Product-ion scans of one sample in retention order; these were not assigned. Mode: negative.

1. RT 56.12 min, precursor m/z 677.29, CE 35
479.38(100%)

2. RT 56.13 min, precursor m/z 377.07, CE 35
297.16(100%), 341.13(14%), 298.18(5%), 359.35(3%)

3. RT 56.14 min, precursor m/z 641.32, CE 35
479.40(100%), 594.54(4%), 623.04(3%), 521.38(3%), 545.29(3%)

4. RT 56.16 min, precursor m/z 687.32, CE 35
641.18(100%), 479.42(27%)

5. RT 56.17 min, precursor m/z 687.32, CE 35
641.15(100%), 642.24(55%), 479.34(17%), 480.42(8%)

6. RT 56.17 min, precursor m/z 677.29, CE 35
479.36(100%)

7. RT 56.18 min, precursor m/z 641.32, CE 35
479.34(100%), 521.40(5%)

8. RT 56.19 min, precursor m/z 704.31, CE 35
479.29(100%), 658.11(48%), 358.06(27%), 616.18(23%), 521.49(18%), 614.55(16%)
685.65(16%), 473.33(16%), 641.36(16%), 688.59(14%), 686.70(11%), 644.00(9%)
442.28(8%), 262.06(8%), 681.71(8%), 492.07(8%), 542.15(8%), 659.10(8%)

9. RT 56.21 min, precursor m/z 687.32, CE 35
641.15(100%), 479.30(18%), 642.27(14%), 480.37(2%)

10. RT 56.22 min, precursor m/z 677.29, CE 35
479.34(100%)

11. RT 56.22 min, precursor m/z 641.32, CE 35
479.37(100%), 521.36(3%)

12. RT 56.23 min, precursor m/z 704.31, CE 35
479.32(100%), 641.27(17%), 649.16(14%), 547.62(8%), 656.82(8%), 521.66(7%)
541.49(7%), 667.99(6%), 570.30(4%), 686.10(4%), 623.38(3%), 411.97(3%)
257.00(3%), 414.64(3%), 600.44(3%), 658.05(3%), 418.20(2%)

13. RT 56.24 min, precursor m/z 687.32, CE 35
643.17(100%), 642.38(66%), 481.53(26%), 641.63(25%), 480.49(24%), 479.35(6%)

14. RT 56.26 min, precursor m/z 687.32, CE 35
642.18(100%), 643.22(64%), 480.35(14%), 481.38(11%), 479.33(8%), 640.92(2%)

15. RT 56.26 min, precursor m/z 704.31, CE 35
479.42(100%), 641.67(7%), 561.36(5%), 685.29(4%), 521.30(4%), 593.66(4%)
616.21(4%), 686.86(3%), 602.98(2%), 643.21(2%), 658.14(2%), 416.70(2%)

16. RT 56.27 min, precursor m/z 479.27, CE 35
317.25(100%)

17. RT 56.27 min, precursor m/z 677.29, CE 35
479.36(100%), 480.37(33%), 641.17(2%)

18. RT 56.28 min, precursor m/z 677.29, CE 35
479.33(100%), 480.37(52%), 481.45(12%)

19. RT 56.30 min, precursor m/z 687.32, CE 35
642.18(100%), 643.26(81%), 481.48(17%), 480.39(14%), 641.48(13%), 479.37(7%)
589.14(3%), 518.48(2%)

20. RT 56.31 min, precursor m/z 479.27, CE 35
317.27(100%)

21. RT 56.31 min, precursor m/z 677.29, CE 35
479.39(100%), 480.37(60%), 481.45(13%)

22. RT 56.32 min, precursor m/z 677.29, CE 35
479.36(100%), 480.34(32%), 641.18(2%)

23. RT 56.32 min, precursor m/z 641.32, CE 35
480.34(100%), 479.35(35%), 522.43(4%), 564.22(3%)

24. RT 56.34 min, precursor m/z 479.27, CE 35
317.31(100%)

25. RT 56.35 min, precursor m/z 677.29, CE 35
479.39(100%), 480.39(48%), 481.43(14%)

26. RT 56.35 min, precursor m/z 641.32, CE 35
480.43(100%), 479.34(30%), 522.35(4%)

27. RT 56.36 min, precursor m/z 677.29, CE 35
479.40(100%), 480.34(28%), 641.09(2%)

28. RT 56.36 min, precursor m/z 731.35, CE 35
479.36(100%), 641.23(61%), 695.41(6%), 569.30(5%), 480.28(4%), 521.29(3%)
533.36(2%), 563.30(2%), 694.38(2%)

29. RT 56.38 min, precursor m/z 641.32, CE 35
480.42(100%), 479.35(50%), 522.36(7%), 564.29(2%)

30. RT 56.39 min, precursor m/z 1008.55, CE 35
667.47(100%), 784.50(30%), 671.51(24%), 654.42(20%), 353.32(12%), 543.33(10%)
877.53(8%), 990.44(6%), 795.61(6%), 649.50(6%), 833.53(4%), 538.42(4%)
879.68(3%), 897.57(3%), 778.61(2%)

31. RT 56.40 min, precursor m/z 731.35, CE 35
479.40(100%), 641.24(68%), 695.35(8%), 569.34(6%), 521.40(3%), 533.31(3%)
480.45(3%), 563.33(2%)

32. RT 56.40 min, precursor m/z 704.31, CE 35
479.39(100%), 480.43(24%), 579.57(8%), 686.57(7%), 543.39(6%), 641.29(6%)
642.41(6%), 663.29(5%), 501.41(5%), 522.47(4%), 572.21(4%), 683.15(3%)
521.38(2%), 666.29(2%)

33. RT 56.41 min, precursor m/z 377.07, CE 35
297.17(100%), 298.21(3%)

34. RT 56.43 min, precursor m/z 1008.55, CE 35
667.43(100%), 784.48(27%), 671.50(19%), 654.41(11%), 990.51(9%), 353.28(9%)
543.47(8%), 795.34(7%), 877.63(7%), 833.57(6%), 649.43(5%), 538.37(4%)
443.34(2%)

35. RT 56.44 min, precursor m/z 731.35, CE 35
479.39(100%), 641.17(63%), 695.40(11%), 569.27(7%), 521.33(5%), 480.31(5%)
713.01(2%)

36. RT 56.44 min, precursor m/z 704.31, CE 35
479.58(100%), 480.51(50%), 641.30(29%), 669.14(22%), 642.33(20%), 668.15(18%)
325.15(12%), 414.52(12%), 695.74(10%), 535.06(10%), 617.27(9%), 688.41(9%)
276.91(8%), 615.33(8%), 687.50(7%), 624.28(7%), 237.10(6%), 425.47(5%)

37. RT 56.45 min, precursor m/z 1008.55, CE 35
667.45(100%), 668.50(48%), 784.52(27%), 671.42(18%), 785.57(15%), 654.43(13%)
353.25(11%), 543.32(9%), 672.44(9%), 991.61(7%), 795.56(6%), 796.57(6%)
649.45(4%), 877.43(4%), 878.34(4%), 655.48(4%), 538.28(3%), 443.35(3%)

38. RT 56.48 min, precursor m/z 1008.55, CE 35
667.42(100%), 784.62(28%), 671.46(19%), 654.40(13%), 353.35(10%), 543.43(6%)
990.68(6%), 795.63(5%), 877.61(5%), 538.36(5%), 833.48(4%), 907.40(3%)
443.40(3%), 649.42(2%), 539.96(2%)

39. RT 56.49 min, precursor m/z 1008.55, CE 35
667.46(100%), 668.45(46%), 784.53(28%), 671.39(22%), 353.33(17%), 654.44(16%)
785.59(12%), 672.57(9%), 877.43(8%), 543.40(8%), 795.57(7%), 655.47(6%)
991.59(6%), 990.58(5%), 833.42(4%), 653.65(4%), 878.67(4%), 649.46(4%)

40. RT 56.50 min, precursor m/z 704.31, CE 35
479.47(100%), 642.56(67%), 687.12(62%), 480.53(59%), 633.18(48%), 686.34(33%)
415.26(31%), 668.73(27%), 611.21(22%), 661.46(21%), 660.13(20%), 529.45(20%)
669.54(18%), 575.31(18%), 310.91(15%), 672.83(15%), 656.79(13%), 658.65(13%)

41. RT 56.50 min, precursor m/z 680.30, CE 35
479.39(100%), 480.39(67%), 481.45(19%), 482.49(5%), 642.20(3%), 641.07(3%)
521.32(2%)

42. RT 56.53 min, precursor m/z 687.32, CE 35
641.15(100%), 479.42(26%)

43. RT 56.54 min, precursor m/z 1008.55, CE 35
667.49(100%), 668.43(99%), 785.63(37%), 784.77(27%), 672.51(24%), 655.54(19%)
353.36(16%), 991.36(10%), 671.42(10%), 544.52(9%), 878.49(8%), 354.38(8%)
654.43(7%), 834.57(7%), 539.34(7%), 650.33(6%), 538.50(4%), 877.42(4%)

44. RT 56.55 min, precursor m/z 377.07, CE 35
298.14(100%), 297.18(86%), 342.23(5%), 299.13(3%)

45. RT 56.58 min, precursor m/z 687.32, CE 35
641.22(100%), 479.40(25%)

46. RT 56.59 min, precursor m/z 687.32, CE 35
642.12(100%), 641.18(58%), 480.38(18%), 479.45(16%)

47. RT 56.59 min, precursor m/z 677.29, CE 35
479.40(100%), 640.98(2%)

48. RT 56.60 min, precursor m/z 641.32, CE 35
479.39(100%), 521.23(2%)

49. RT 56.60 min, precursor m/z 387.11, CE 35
341.20(100%), 369.25(11%), 351.13(3%), 368.59(3%), 350.27(2%), 307.40(2%)
161.07(2%)

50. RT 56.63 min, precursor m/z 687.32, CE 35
641.16(100%), 479.41(22%)

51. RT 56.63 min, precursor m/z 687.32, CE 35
642.22(100%), 641.30(37%), 480.44(30%), 479.30(14%), 671.11(6%), 669.96(3%)

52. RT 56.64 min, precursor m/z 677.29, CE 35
479.44(100%), 521.25(2%)

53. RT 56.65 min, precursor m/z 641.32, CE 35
479.34(100%), 623.11(4%), 562.88(3%), 619.10(2%), 615.95(2%)

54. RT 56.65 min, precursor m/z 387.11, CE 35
341.18(100%), 368.99(12%), 350.94(2%)

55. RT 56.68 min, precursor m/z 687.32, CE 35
642.23(100%), 641.18(39%), 480.49(18%), 479.36(17%), 669.89(8%), 522.51(5%)
616.02(3%), 668.05(3%)

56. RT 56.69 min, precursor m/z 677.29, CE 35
479.35(100%), 521.25(3%), 659.22(3%), 641.09(2%)

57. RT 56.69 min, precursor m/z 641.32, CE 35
479.40(100%), 603.98(6%), 611.26(4%), 595.01(3%), 603.18(3%), 623.28(2%)
584.77(2%)

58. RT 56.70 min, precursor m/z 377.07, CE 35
298.24(100%), 297.16(64%), 342.10(6%), 360.07(2%), 299.20(2%)

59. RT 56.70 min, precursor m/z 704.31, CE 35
632.62(100%), 228.33(89%), 334.03(88%), 608.29(80%), 588.51(72%), 619.80(71%)
680.96(47%), 644.21(46%), 319.14(45%), 686.00(40%), 645.53(40%), 683.86(37%)
295.04(35%), 449.76(32%), 570.84(27%), 390.75(26%)

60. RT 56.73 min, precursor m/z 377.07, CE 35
297.18(100%), 298.18(5%), 341.13(5%)

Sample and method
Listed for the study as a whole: food metagenome, blank sample
Acquired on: LTQ-FT (Thermo Fisher Scientific)
This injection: organism: food metagenome; food: Lactic acid bacteria beverages
Project: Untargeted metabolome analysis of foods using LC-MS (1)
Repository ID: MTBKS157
